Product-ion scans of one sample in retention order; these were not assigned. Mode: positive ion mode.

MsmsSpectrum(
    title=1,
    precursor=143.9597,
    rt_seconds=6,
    ms2={100.956: 100, 104.051: 15, 104.929: 8, 101.079: 7, 138.999: 4, 139.882: 4, 123.935: 4, 137.820: 3, 121.831: 3}
)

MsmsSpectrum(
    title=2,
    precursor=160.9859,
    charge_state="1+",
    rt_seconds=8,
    ms2={100.957: 100, 103.037: 18, 102.951: 16, 104.037: 9, 101.000: 8, 149.006: 6, 147.890: 6}
)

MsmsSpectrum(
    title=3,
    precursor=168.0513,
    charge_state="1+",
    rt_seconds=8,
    ms2={104.964: 100, 100.953: 53, 102.927: 49, 113.964: 48, 103.951: 32, 114.109: 17, 156.143: 12, 142.975: 12, 129.970: 11}
)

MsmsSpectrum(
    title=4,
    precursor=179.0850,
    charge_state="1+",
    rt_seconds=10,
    ms2={101.018: 100, 103.013: 29, 101.951: 13, 104.973: 13, 100.933: 10, 100.970: 5, 160.913: 5, 102.021: 4, 103.068: 3, 101.139: 2}
)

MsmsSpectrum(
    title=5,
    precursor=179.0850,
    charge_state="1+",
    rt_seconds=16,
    ms2={101.018: 100, 102.022: 13, 120.961: 11, 100.958: 8, 103.013: 8, 154.900: 4, 125.954: 4, 112.986: 4, 131.067: 4, 107.043: 4}
)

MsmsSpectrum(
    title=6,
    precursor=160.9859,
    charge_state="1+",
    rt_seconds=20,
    ms2={100.956: 100, 104.007: 20, 103.175: 17, 149.318: 7, 156.146: 7, 144.471: 7, 101.824: 6}
)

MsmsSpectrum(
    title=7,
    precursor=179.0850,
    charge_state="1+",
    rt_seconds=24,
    ms2={101.019: 100, 103.016: 23, 100.956: 14, 104.013: 11, 102.023: 8, 160.915: 7, 138.913: 5, 136.907: 2}
)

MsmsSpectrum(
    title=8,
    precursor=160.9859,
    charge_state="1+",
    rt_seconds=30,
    ms2={100.956: 100, 102.929: 48, 101.962: 46, 106.067: 8, 100.120: 8, 107.843: 6, 117.061: 6, 155.803: 6, 112.912: 6, 101.112: 6}
)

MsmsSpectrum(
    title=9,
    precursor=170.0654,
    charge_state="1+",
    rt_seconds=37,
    ms2={102.956: 100, 106.959: 81, 104.970: 11, 108.957: 10, 137.085: 9, 112.093: 8, 121.164: 8}
)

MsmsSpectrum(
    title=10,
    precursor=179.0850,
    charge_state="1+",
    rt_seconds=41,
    ms2={101.018: 100, 103.016: 18, 102.019: 16, 104.991: 9, 151.925: 8, 101.070: 5, 104.029: 3, 101.132: 3, 133.064: 2}
)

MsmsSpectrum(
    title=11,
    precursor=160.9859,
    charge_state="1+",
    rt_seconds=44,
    ms2={100.960: 100, 116.066: 40, 103.011: 36, 117.055: 34, 117.963: 33, 120.957: 33, 105.034: 20, 152.017: 13, 115.900: 12}
)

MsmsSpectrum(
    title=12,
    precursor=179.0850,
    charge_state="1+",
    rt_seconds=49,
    ms2={101.017: 100, 102.020: 31, 103.012: 16, 117.915: 15, 128.963: 14, 102.097: 8, 102.966: 6, 100.953: 5, 103.105: 3, 137.984: 3}
)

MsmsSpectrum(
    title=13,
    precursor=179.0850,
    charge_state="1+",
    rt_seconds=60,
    ms2={101.017: 100, 103.012: 39, 165.030: 11, 123.983: 6, 102.950: 4, 100.907: 4, 153.845: 3, 164.855: 2, 101.137: 2}
)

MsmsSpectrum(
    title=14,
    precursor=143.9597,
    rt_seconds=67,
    ms2={101.020: 100, 100.961: 46, 104.964: 13, 128.170: 8, 110.101: 8}
)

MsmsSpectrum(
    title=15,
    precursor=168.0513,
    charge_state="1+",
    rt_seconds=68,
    ms2={102.927: 100, 160.919: 38, 102.961: 38, 128.063: 33, 129.012: 32, 104.980: 19, 100.954: 18, 125.149: 17, 164.988: 14, 137.914: 12}
)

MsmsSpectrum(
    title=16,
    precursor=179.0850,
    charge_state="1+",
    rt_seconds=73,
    ms2={101.018: 100, 103.014: 21, 101.920: 15, 114.903: 12, 120.959: 6, 140.041: 6, 106.069: 4, 119.032: 4, 100.960: 4, 101.138: 3}
)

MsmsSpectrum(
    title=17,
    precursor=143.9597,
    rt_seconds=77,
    ms2={122.963: 100, 100.955: 83, 118.111: 29, 115.056: 17, 124.871: 17, 108.093: 14, 117.086: 8, 134.096: 7}
)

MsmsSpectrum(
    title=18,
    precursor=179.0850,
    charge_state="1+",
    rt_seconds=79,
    ms2={101.017: 100, 103.012: 23, 102.022: 12, 102.957: 8, 119.909: 7, 124.965: 7, 135.912: 6, 120.923: 6, 160.916: 5, 103.879: 3}
)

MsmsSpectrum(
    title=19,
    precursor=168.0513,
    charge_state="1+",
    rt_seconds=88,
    ms2={108.914: 100, 100.956: 65, 151.923: 57, 129.969: 38, 102.963: 20, 121.059: 14, 115.912: 12, 128.891: 12}
)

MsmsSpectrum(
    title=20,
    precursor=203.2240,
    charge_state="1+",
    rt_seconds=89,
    ms2={112.111: 100, 100.957: 43, 113.116: 20, 132.900: 12, 117.058: 10, 102.950: 8, 116.935: 7, 147.095: 5, 104.011: 5, 101.964: 5}
)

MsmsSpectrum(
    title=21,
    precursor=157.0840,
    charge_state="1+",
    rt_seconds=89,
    ms2={100.958: 100, 104.945: 69, 120.082: 63, 116.056: 63, 117.052: 46, 101.064: 9, 107.879: 7, 146.154: 7, 124.165: 7, 114.035: 6}
)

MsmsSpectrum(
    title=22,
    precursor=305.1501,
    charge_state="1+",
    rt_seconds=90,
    ms2={128.995: 100, 143.011: 81, 157.026: 74, 145.023: 63, 183.042: 54, 130.997: 53, 127.999: 53, 155.012: 50, 152.001: 49, 100.968: 42}
)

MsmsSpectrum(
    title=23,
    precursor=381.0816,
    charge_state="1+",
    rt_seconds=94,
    ms2={119.007: 100, 119.029: 76, 212.118: 76, 136.068: 71, 123.049: 47, 302.035: 46, 153.109: 41, 212.854: 38, 285.904: 29, 155.088: 26}
)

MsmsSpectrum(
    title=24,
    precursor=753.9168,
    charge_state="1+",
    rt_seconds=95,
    ms2={174.895: 100, 212.851: 95, 156.886: 91, 292.817: 76, 405.978: 75, 288.931: 52, 541.911: 51, 423.979: 49, 406.855: 47, 330.764: 38}
)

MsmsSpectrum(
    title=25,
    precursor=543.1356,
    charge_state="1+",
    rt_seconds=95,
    ms2={212.852: 100, 174.898: 25, 214.852: 16, 330.775: 8, 176.989: 8, 292.829: 7, 176.891: 7, 191.126: 5, 271.122: 5, 368.711: 3}
)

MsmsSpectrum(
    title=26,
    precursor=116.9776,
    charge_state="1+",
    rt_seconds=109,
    ms2={104.976: 100, 106.824: 40, 112.026: 39, 100.552: 33}
)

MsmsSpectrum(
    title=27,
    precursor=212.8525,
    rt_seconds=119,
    ms2={136.891: 100, 138.894: 35, 111.003: 29, 164.896: 25, 139.114: 23, 164.928: 11, 119.016: 7, 143.160: 6, 192.211: 6}
)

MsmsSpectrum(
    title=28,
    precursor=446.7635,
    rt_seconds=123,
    ms2={212.852: 100, 214.854: 16, 174.895: 14, 176.891: 3, 156.886: 2}
)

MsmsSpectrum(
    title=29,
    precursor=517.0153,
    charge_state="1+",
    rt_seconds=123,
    ms2={174.896: 100, 212.850: 76, 250.808: 49, 352.753: 10, 176.895: 8, 368.713: 5, 156.882: 4, 376.224: 3, 251.899: 3, 212.990: 2}
)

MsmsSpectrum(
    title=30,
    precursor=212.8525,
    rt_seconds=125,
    ms2={136.893: 100, 154.899: 82, 112.107: 18, 209.176: 6, 123.167: 5, 171.214: 5, 156.200: 5, 153.193: 5}
)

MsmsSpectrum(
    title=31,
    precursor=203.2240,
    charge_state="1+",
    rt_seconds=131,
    ms2={102.944: 100, 112.110: 48, 103.008: 37, 103.942: 24, 127.053: 17, 162.922: 14, 119.065: 12, 100.957: 12, 104.936: 12, 122.935: 11}
)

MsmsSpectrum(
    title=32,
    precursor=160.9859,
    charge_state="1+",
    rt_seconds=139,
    ms2={102.941: 100, 121.093: 39, 104.939: 33, 103.013: 28, 104.038: 26, 138.891: 12, 114.134: 11, 133.080: 9, 103.946: 9, 105.067: 5}
)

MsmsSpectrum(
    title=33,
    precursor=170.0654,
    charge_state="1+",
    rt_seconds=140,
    ms2={102.941: 100, 136.892: 40, 103.956: 9, 132.055: 8, 103.061: 5, 133.920: 5, 139.046: 5}
)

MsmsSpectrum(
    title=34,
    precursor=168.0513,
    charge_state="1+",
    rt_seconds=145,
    ms2={102.943: 100, 104.942: 42, 118.912: 38, 148.933: 24, 108.079: 21, 140.863: 18, 136.894: 11}
)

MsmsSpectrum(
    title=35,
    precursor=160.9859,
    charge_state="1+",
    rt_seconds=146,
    ms2={103.942: 100, 104.939: 88, 117.056: 60, 118.998: 45, 100.955: 34, 136.888: 14, 126.028: 13, 102.943: 12, 144.031: 12, 141.998: 10}
)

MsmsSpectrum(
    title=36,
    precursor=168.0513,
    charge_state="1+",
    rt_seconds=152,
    ms2={104.937: 100, 118.922: 76, 134.886: 36, 116.052: 24, 116.990: 14, 145.907: 8}
)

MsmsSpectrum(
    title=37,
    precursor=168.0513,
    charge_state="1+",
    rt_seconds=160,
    ms2={102.950: 100, 118.918: 66, 162.920: 35, 136.888: 21, 117.916: 16, 105.899: 16, 164.900: 11, 106.975: 9, 104.938: 8, 103.090: 6}
)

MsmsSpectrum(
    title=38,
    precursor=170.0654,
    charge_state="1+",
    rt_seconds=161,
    ms2={120.956: 100, 102.946: 56, 104.942: 47, 104.089: 42, 139.060: 18, 100.912: 18, 142.928: 16, 104.977: 14}
)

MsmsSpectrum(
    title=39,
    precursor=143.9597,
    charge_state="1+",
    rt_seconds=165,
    ms2={100.956: 100, 102.944: 45, 117.913: 27, 104.937: 20, 122.998: 9, 119.099: 7}
)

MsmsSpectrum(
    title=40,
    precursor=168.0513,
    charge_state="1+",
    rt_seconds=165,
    ms2={102.942: 100, 162.918: 29, 136.894: 25, 100.956: 22, 150.815: 11, 127.969: 10, 132.134: 8, 118.154: 8}
)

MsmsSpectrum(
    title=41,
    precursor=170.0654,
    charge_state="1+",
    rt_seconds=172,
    ms2={102.942: 100, 100.958: 86, 136.897: 48, 160.987: 41, 103.009: 10, 124.966: 8, 149.173: 7}
)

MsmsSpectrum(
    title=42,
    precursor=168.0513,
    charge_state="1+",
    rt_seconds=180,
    ms2={102.944: 100, 118.917: 47, 103.020: 43, 104.982: 27, 134.888: 20, 115.961: 7, 128.917: 5, 100.989: 5, 137.122: 5, 137.172: 5}
)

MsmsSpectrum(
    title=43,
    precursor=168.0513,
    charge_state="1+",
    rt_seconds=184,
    ms2={102.939: 100, 105.033: 94, 104.941: 79, 139.841: 30, 102.967: 25, 146.099: 21}
)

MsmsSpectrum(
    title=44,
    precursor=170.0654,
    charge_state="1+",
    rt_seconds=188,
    ms2={100.968: 100, 104.003: 30, 101.959: 27, 101.016: 18, 120.957: 13, 126.105: 12, 106.112: 9}
)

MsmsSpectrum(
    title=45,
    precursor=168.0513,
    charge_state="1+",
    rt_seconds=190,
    ms2={100.954: 100, 103.006: 91, 124.976: 51, 115.052: 31, 136.891: 24, 135.158: 15, 158.980: 14, 152.873: 11, 164.951: 10, 132.899: 10}
)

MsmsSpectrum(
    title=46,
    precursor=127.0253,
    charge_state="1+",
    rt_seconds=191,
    ms2={124.962: 100, 103.050: 87, 100.953: 17, 111.034: 17}
)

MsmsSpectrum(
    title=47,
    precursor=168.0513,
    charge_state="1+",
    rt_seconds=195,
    ms2={102.940: 100, 123.895: 43, 103.941: 31, 130.952: 23, 102.910: 16, 103.140: 15, 100.949: 13, 118.914: 9}
)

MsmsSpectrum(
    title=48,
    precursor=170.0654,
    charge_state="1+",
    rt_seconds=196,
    ms2={103.054: 100, 121.834: 23, 143.098: 14, 101.967: 12, 166.831: 11, 110.956: 10}
)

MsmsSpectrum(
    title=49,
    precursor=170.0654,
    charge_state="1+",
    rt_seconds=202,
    ms2={130.945: 100, 102.950: 55, 101.941: 33, 158.879: 25, 125.933: 14, 162.048: 8}
)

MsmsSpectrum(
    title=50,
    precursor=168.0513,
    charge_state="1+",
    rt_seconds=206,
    ms2={124.967: 100, 105.036: 78, 144.928: 69, 136.898: 69, 100.921: 20, 102.956: 20, 163.850: 17, 101.955: 15, 115.961: 14, 148.823: 12}
)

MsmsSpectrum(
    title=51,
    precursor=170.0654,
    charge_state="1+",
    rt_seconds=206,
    ms2={102.946: 100, 153.019: 8, 103.093: 7, 119.051: 7, 110.969: 6, 100.961: 5, 120.940: 5}
)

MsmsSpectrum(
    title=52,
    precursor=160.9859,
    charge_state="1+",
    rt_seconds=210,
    ms2={130.065: 100, 106.061: 82, 120.954: 70, 104.940: 56, 124.938: 44, 100.953: 42, 102.940: 41, 105.029: 32, 106.036: 23, 137.093: 10}
)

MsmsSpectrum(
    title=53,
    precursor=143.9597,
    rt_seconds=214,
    ms2={101.966: 100, 102.943: 57, 126.607: 29, 100.957: 15, 119.827: 13, 110.672: 9, 105.707: 9, 124.669: 8, 102.565: 7}
)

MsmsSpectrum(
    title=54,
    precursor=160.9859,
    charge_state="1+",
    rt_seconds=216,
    ms2={117.058: 100, 100.954: 77, 102.940: 18, 126.940: 16, 119.833: 8, 127.085: 8, 107.137: 7}
)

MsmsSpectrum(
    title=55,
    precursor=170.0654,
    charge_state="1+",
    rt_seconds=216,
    ms2={102.941: 100, 129.965: 74, 120.021: 61, 115.056: 38, 165.027: 20, 106.031: 18, 119.133: 13, 120.965: 13, 165.054: 11, 105.028: 11}
)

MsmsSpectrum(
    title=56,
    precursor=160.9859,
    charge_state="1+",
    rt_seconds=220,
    ms2={115.052: 100, 107.072: 57, 132.078: 50, 134.904: 42, 100.951: 33, 100.988: 29, 102.950: 28, 103.017: 26, 113.906: 17, 123.042: 16}
)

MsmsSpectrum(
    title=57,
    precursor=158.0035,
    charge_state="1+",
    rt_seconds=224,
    ms2={102.933: 100, 105.028: 84, 103.958: 18, 112.123: 16, 122.962: 11, 111.089: 10}
)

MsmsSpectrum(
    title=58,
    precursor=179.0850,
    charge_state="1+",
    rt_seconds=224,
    ms2={101.017: 100, 103.013: 42, 102.940: 11, 100.952: 9, 106.972: 9, 107.075: 7, 124.087: 4, 105.071: 4, 117.054: 4, 101.138: 3}
)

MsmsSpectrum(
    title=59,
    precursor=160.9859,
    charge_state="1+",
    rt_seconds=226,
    ms2={100.957: 100, 102.946: 66, 130.069: 61, 129.963: 46, 117.057: 36, 131.072: 33, 107.073: 30, 104.009: 12, 146.831: 11, 102.987: 8}
)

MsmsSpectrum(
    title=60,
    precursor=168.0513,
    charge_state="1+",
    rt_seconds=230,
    ms2={110.067: 100, 104.951: 74, 104.052: 37, 157.025: 14, 111.851: 12, 116.920: 12, 154.164: 10}
)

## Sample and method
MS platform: 6530 QTOF/MS
Run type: blank
Dataset: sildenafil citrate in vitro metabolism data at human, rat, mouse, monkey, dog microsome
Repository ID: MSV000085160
